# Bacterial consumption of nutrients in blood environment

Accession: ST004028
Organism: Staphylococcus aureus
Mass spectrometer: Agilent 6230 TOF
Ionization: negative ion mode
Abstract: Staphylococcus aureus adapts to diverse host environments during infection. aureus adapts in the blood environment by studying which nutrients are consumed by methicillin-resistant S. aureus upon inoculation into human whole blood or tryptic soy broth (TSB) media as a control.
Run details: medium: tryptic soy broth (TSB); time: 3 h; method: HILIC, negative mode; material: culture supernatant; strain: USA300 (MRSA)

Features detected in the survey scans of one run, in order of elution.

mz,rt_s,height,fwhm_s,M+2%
397.184,680,8.7e3,4,-
786.479,680,8.3e3,4,-
633.298,680,8.2e3,6,-
925.515,680,6.5e3,5,-
421.209,680,6.3e3,4,-
340.196,680,6.2e3,5,-
535.298,681,4.5e4,4,-
380.228,681,3.0e4,4,-
485.228,681,2.8e4,4,-
591.283,681,2.2e4,4,-
705.373,681,1.8e4,4,-
562.331,681,1.4e4,5,-
480.212,681,1.3e4,6,-
744.438,681,1.0e4,4,-
398.185,681,7.7e3,5,-
746.355,682,4.0e4,6,-
673.401,682,3.3e4,4,-
684.383,682,2.6e4,5,-
512.317,682,2.4e4,4,-
471.242,682,2.2e4,4,-
553.369,682,2.1e4,4,-
920.465,682,2.0e4,5,-
812.432,682,1.9e4,7,21
357.249,682,1.8e4,4,-
526.331,682,1.4e4,5,-
720.356,682,1.2e4,9,-
768.340,682,9.4e3,8,-
371.263,682,8.3e3,5,-
894.464,682,7.2e3,5,-
292.165,682,7.2e3,5,-
942.449,682,6.9e3,5,-
693.369,682,6.6e3,4,-
1094.576,682,6.3e3,4,-
210.083,682,6.3e3,8,-
676.392,683,3.1e4,7,-
1096.668,683,2.7e4,4,-
350.154,683,2.6e4,9,-
748.442,683,2.2e4,4,-
367.122,683,1.9e4,7,-
640.401,683,1.4e4,7,-
